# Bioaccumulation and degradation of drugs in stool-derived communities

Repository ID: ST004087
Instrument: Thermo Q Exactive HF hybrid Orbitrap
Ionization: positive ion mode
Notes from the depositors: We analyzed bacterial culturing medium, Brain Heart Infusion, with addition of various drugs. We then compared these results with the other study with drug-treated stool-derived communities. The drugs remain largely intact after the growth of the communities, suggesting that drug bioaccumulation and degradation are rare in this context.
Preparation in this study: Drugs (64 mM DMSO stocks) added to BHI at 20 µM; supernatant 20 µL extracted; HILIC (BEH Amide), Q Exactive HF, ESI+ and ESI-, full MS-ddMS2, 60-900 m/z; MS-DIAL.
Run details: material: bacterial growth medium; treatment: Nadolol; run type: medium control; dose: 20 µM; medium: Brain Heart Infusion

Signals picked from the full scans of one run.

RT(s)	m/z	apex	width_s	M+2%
156	252.109	4.4e6	4	-
156	356.145	3.5e6	2	-
156	295.129	2.6e6	2	-
156	329.182	2.6e6	6	-
156	728.305	2.5e6	3	-
156	281.074	2.3e6	2	-
156	354.164	2.1e6	2	-
156	557.819	1.8e6	2	-
156	130.050	1.7e6	7	-
156	325.148	1.7e6	2	-
156	378.127	1.6e6	2	-
156	607.306	1.5e6	2	-
156	359.229	1.4e6	2	-
156	330.130	1.4e6	2	-
156	368.180	1.4e6	2	-
156	276.144	1.3e6	3	-
156	334.197	1.2e6	5	-
156	236.998	1.1e6	2	-
156	342.164	1.1e6	3	-
156	198.097	1.0e6	2	-
156	472.205	9.9e5	2	-
156	174.087	9.2e5	3	-
156	561.285	7.9e5	2	-
156	132.077	7.5e5	2	-
156	281.113	7.4e5	2	-
156	415.219	7.4e5	4	-
156	329.218	6.9e5	3	-
156	421.256	6.8e5	2	-
156	417.234	6.8e5	9	-
156	339.165	6.7e5	4	-
156	347.156	6.6e5	2	-
156	324.155	6.2e5	4	-
156	422.214	5.9e5	2	-
156	677.399	5.3e5	2	-
156	647.388	4.8e5	2	-
156	353.180	4.5e5	8	-
156	380.181	4.4e5	4	-
156	654.309	3.8e5	2	-
156	139.098	3.8e5	2	-
156	212.092	3.8e5	4	-
156	350.173	3.7e5	3	-
156	305.134	3.6e5	2	-
156	391.219	3.4e5	4	-
156	488.251	4.2e6	3	-
156	346.197	3.5e6	2	-
156	690.344	2.4e6	2	-
156	310.176	1.9e6	3	-
156	148.097	1.8e6	3	-
156	213.123	1.6e6	5	-
156	330.166	1.4e6	2	-
156	102.055	1.3e6	2	-
156	395.203	1.2e6	3	-
156	430.266	1.1e6	2	-
156	218.114	1.0e6	2	-
156	291.155	1.0e6	4	-
156	479.298	9.5e5	2	-
156	365.192	7.6e5	3	-
156	144.066	7.0e5	4	-
156	470.334	6.6e5	5	-
156	447.260	6.5e5	2	-
156	111.589	6.4e5	2	-
156	215.016	6.0e5	2	-
156	88.076	5.2e5	7	-
156	375.224	4.9e5	4	-
156	224.092	4.6e5	3	-
156	217.191	4.1e5	2	-
156	328.139	3.9e5	2	-
156	361.197	3.8e5	2	-
156	281.161	3.7e5	4	-
156	229.129	3.4e5	2	-
156	134.081	3.8e6	2	-
156	207.080	3.1e6	2	-
156	251.106	2.5e6	2	-
156	345.213	1.8e6	3	-
156	664.328	1.4e6	3	-
156	337.161	9.1e5	3	-
156	333.156	8.3e5	2	-
156	293.113	8.0e5	2	-
156	527.319	6.2e5	3	-
156	542.246	6.2e5	2	-
156	401.239	5.5e5	3	-
156	377.192	5.5e5	4	-
156	227.139	4.8e5	3	-
156	739.434	4.8e5	2	-
156	148.060	4.8e5	3	-
157	294.145	4.5e6	2	-
157	454.266	2.7e6	2	-
157	197.089	1.9e6	2	-
157	190.107	1.8e6	3	-
157	391.197	1.5e6	2	-
157	148.043	1.3e6	2	-
157	776.346	1.1e6	2	-
157	471.189	9.6e5	3	-
157	429.234	5.7e5	3	-
157	459.245	4.2e5	3	-
157	470.261	3.6e5	2	-
157	129.102	3.4e6	2	-
157	127.050	2.9e6	2	-
157	351.176	2.7e6	4	-
157	603.314	2.7e6	4	-
157	401.287	2.6e6	4	-
157	578.249	2.5e6	2	-
157	304.187	2.2e6	2	-
157	302.171	1.8e6	3	-
157	373.208	1.3e6	5	-
157	157.097	9.1e5	2	-
157	413.239	9.0e5	4	-
157	447.245	8.0e5	2	-
157	368.229	7.8e5	4	-
157	184.072	6.4e5	2	-
157	272.124	5.3e5	3	-
157	188.105	5.2e5	2	-
157	288.119	5.1e5	2	-
157	210.076	4.9e5	2	-
157	378.169	4.0e5	2	-
157	399.224	3.7e5	2	-
157	431.250	3.7e5	4	-
157	169.097	4.4e6	2	-
157	217.082	3.8e6	2	-
157	283.127	3.6e6	4	-
157	387.271	2.8e6	2	-
157	312.111	2.5e6	4	-
157	258.145	2.4e6	2	-
157	385.220	2.4e6	2	-
157	407.229	1.9e6	3	-
157	761.436	1.5e6	2	-
157	506.298	1.5e6	4	-
157	763.913	1.4e6	4	-
157	336.159	1.4e6	2	-
157	366.178	1.3e6	2	-
157	285.144	1.2e6	3	-
157	477.219	1.2e6	2	-
157	594.324	1.1e6	2	-
157	521.282	1.0e6	2	-
157	355.198	9.7e5	2	-
157	632.323	9.3e5	2	-
157	471.256	9.0e5	2	-
157	65.285	9.0e5	3	-
157	112.100	8.9e5	2	-
157	152.071	8.4e5	2	-
157	785.439	7.9e5	2	-
157	471.220	7.8e5	2	-
157	520.298	7.6e5	2	-
157	409.182	7.1e5	2	-
157	568.273	7.0e5	2	-
157	65.286	6.5e5	2	-
157	776.424	6.4e5	2	-
157	435.245	6.3e5	4	-
157	256.129	6.3e5	2	-
157	446.261	6.2e5	3	-
157	176.104	6.1e5	4	-
157	314.135	5.9e5	2	-
157	310.140	5.8e5	2	-
157	513.303	5.7e5	3	-
157	505.215	5.7e5	1	-
157	784.937	4.7e5	2	-
157	405.180	4.3e5	2	-
157	284.161	4.3e5	3	-
157	821.385	4.2e5	2	-
157	376.154	4.1e5	3	-
157	122.081	3.7e5	2	-
157	517.298	3.7e5	2	-
157	501.293	3.7e5	2	-
157	253.112	3.5e5	3	-
157	74.061	3.5e5	3	-
158	247.140	2.3e6	2	-
158	408.198	8.3e5	4	-
158	329.146	7.0e5	4	-
158	663.382	5.2e5	2	-
158	534.259	4.1e5	2	-
158	272.135	3.5e5	2	-
158	320.182	4.7e6	4	-
158	290.171	4.5e6	6	-
158	303.145	4.2e6	2	-
158	279.137	4.2e6	3	-
158	277.085	4.1e6	2	-
158	856.441	3.8e6	2	14
158	578.285	2.9e6	2	-
158	518.246	1.2e6	2	-
158	319.170	9.3e5	7	-
158	878.423	8.3e5	2	-
158	265.122	7.8e5	2	-
158	600.267	6.4e5	2	-
158	289.187	4.1e5	2	-
159	504.246	1.7e6	3	-
159	280.090	1.3e6	2	-
159	239.150	1.0e6	3	-
159	341.182	9.7e5	3	-
159	171.076	8.4e5	3	-
159	393.249	7.9e5	2	-
159	476.236	7.2e5	3	-
159	517.262	5.8e5	2	-
159	228.098	5.8e5	2	-
159	342.155	4.7e5	2	-
159	465.202	4.5e5	2	-
159	171.113	4.4e5	10	-
159	849.430	4.3e5	2	-
159	556.310	4.3e5	4	-
159	201.087	4.0e5	2	-
159	288.167	4.0e5	2	-
159	276.155	4.7e6	5	-
159	237.090	3.9e6	2	-
159	366.214	3.4e6	3	-
159	337.679	1.9e6	2	-
159	282.143	1.8e6	4	-
159	84.081	1.5e6	4	-
159	194.165	1.3e6	2	-
159	128.071	1.2e6	8	-
159	447.227	1.1e6	2	-
159	104.582	9.8e5	3	-
159	433.193	9.7e5	2	-
159	201.123	9.0e5	4	-
159	259.129	8.9e5	13	-
159	484.324	6.0e5	4	-
159	65.039	5.8e5	3	-
159	535.251	5.6e5	2	-
159	400.198	5.4e5	2	-
159	466.207	5.3e5	2	-
159	107.061	4.9e5	2	-
159	143.118	4.6e5	2	-
159	251.223	4.2e5	2	-
159	355.161	4.2e5	2	-
159	310.669	3.9e5	5	-
159	81.017	3.8e5	17	-
159	239.103	4.4e6	3	-
159	130.086	3.3e6	2	-
159	112.076	2.7e6	2	-
159	436.216	2.0e6	4	-
159	528.266	1.8e6	3	-
159	158.081	1.8e6	2	-
159	391.231	1.7e6	2	-
159	347.156	1.7e6	2	-
159	400.219	1.3e6	6	-
159	198.074	1.1e6	3	-
159	74.927	9.7e5	3	-
159	445.229	9.2e5	4	-
159	216.098	8.7e5	2	-
159	300.167	6.9e5	3	-
159	265.058	6.2e5	2	-
159	272.172	6.1e5	2	-
159	315.155	6.0e5	2	-
159	340.198	6.0e5	4	-
159	114.103	5.6e5	3	-
159	74.928	5.2e5	2	-
159	65.040	5.0e5	2	-
159	435.271	4.8e5	5	-
159	318.130	4.5e5	2	-
159	110.060	4.3e5	4	-
159	557.275	4.1e5	2	-
159	168.585	4.1e5	2	-
160	331.198	4.1e6	3	-
160	133.074	1.7e6	2	-
160	559.321	1.4e6	2	-
160	350.138	1.2e6	2	-
160	852.498	9.8e5	3	-
160	254.186	8.0e5	2	-
160	547.251	7.2e5	2	-
160	812.451	6.7e5	2	-
160	177.089	4.9e5	2	-
160	129.055	4.2e5	3	-
160	159.113	3.8e5	2	-
160	712.307	3.5e5	2	-
160	198.087	4.5e6	2	-
160	619.328	2.4e6	4	-
160	264.102	1.7e6	2	-
160	374.138	1.2e6	2	-
160	266.186	1.0e6	2	-
160	464.214	9.1e5	2	-
160	342.214	9.1e5	2	-
160	531.277	9.1e5	2	-
160	475.253	8.3e5	2	-
160	215.103	7.3e5	7	-
160	164.092	6.9e5	4	-
160	114.066	6.9e5	3	-
160	131.082	6.6e5	2	-
160	474.256	6.5e5	12	-
160	500.272	5.7e5	4	-
160	89.816	5.5e5	2	-
160	69.812	4.9e5	2	-
160	227.102	4.8e5	4	-
160	293.161	4.5e5	2	-
160	444.318	4.4e5	5	-
160	412.219	4.3e5	2	-
161	373.281	4.4e6	4	-
161	527.247	4.1e6	2	-
161	281.113	3.6e6	2	-
161	279.101	3.4e6	2	-
161	562.254	2.7e6	2	-
161	465.282	2.5e6	2	-
161	458.261	2.0e6	3	-
161	401.203	1.9e6	2	-
161	277.140	1.7e6	5	-
161	262.129	1.6e6	4	-
161	366.164	1.5e6	2	-
161	488.272	1.5e6	2	-
161	230.114	1.5e6	2	-
161	310.167	1.3e6	4	-
161	314.171	1.1e6	4	-
161	590.303	1.0e6	2	-
161	275.124	9.6e5	2	-
161	403.219	9.4e5	8	-
161	412.183	8.9e5	2	-
161	195.113	8.0e5	2	-
161	423.235	7.5e5	2	-
161	433.229	7.3e5	5	-
161	340.150	6.9e5	4	-
161	549.229	6.9e5	2	-
161	86.044	6.9e5	2	-
161	370.209	6.7e5	2	-
161	254.111	6.5e5	2	-
161	773.430	5.9e5	2	-
161	687.357	5.8e5	2	-
161	407.265	5.8e5	4	-
161	485.272	5.4e5	7	-
161	388.208	5.2e5	5	-
161	255.145	5.0e5	2	-
161	591.336	4.8e5	4	-
161	274.151	4.8e5	2	-
161	543.316	4.7e5	4	-
161	86.046	4.6e5	2	-
161	421.229	4.3e5	3	-
161	173.129	4.3e5	9	-
161	157.097	4.2e5	2	-
161	114.055	3.4e5	4	-
161	306.166	4.4e6	3	-
161	233.150	2.2e6	2	-
161	157.061	1.9e6	2	-
161	546.277	1.7e6	2	-
161	325.149	1.3e6	2	-
161	388.135	1.2e6	2	-
161	133.061	9.6e5	4	-
161	527.282	9.5e5	3	-
161	589.319	7.9e5	2	-
161	499.288	6.1e5	4	-
161	266.160	5.3e5	2	-
161	498.340	4.6e5	2	-
161	308.127	4.4e5	4	-
161	316.177	3.9e5	2	-
161	268.127	1.7e6	2	-
161	491.283	9.8e5	2	-
161	382.245	7.9e5	3	-
161	61.536	5.1e5	3	-
161	235.119	4.4e5	13	-
161	61.537	3.7e5	3	-
161	511.288	3.5e5	3	-
161	519.255	3.4e5	2	-
162	497.272	4.0e6	3	-
162	528.230	2.5e6	2	-
162	423.198	2.2e6	3	-
162	271.129	1.7e6	2	-
162	374.203	1.5e6	2	-
162	280.202	1.5e6	3	-
162	276.138	8.1e5	2	-
162	355.198	4.8e5	3	-
162	239.114	4.3e5	6	-
162	524.247	4.1e5	2	-
162	509.244	3.6e5	3	-
162	541.346	3.4e5	2	-
162	437.203	4.7e6	3	-
162	290.171	3.8e6	2	-
162	83.061	2.4e6	2	-
162	375.188	2.0e6	3	-
162	363.151	8.5e5	2	-
162	67.289	8.2e5	2	-
162	418.230	8.1e5	3	-
162	206.102	8.0e5	2	-
162	472.240	7.8e5	8	-
162	492.267	7.7e5	3	-
162	462.256	7.0e5	2	-
162	565.262	6.9e5	3	-
162	391.219	6.8e5	3	-
162	199.108	6.4e5	2	-
162	508.240	5.9e5	3	-
162	67.291	5.7e5	4	-
162	425.251	5.5e5	3	-
162	273.145	4.9e5	12	-
162	337.200	4.6e5	2	-
162	372.188	4.5e5	4	-
162	336.179	4.3e5	2	-
162	448.240	3.7e5	4	-
162	98.060	3.7e5	2	-
163	755.394	4.3e6	2	-
163	348.177	4.2e6	3	-
163	343.198	2.7e6	12	-
163	214.119	2.6e6	2	-
163	456.318	2.3e6	6	-
163	278.117	2.0e6	2	-
163	333.177	1.9e6	5	-
163	311.124	1.7e6	2	-
163	362.192	1.7e6	4	-
163	84.045	1.6e6	3	-
163	635.284	1.2e6	4	-
163	419.214	1.2e6	3	-
163	506.234	1.1e6	3	-
163	646.341	1.1e6	2	-
163	530.295	1.1e6	2	-
163	112.051	1.0e6	2	-
163	373.256	1.0e6	2	-
163	377.203	9.8e5	5	-
163	244.166	8.2e5	2	-
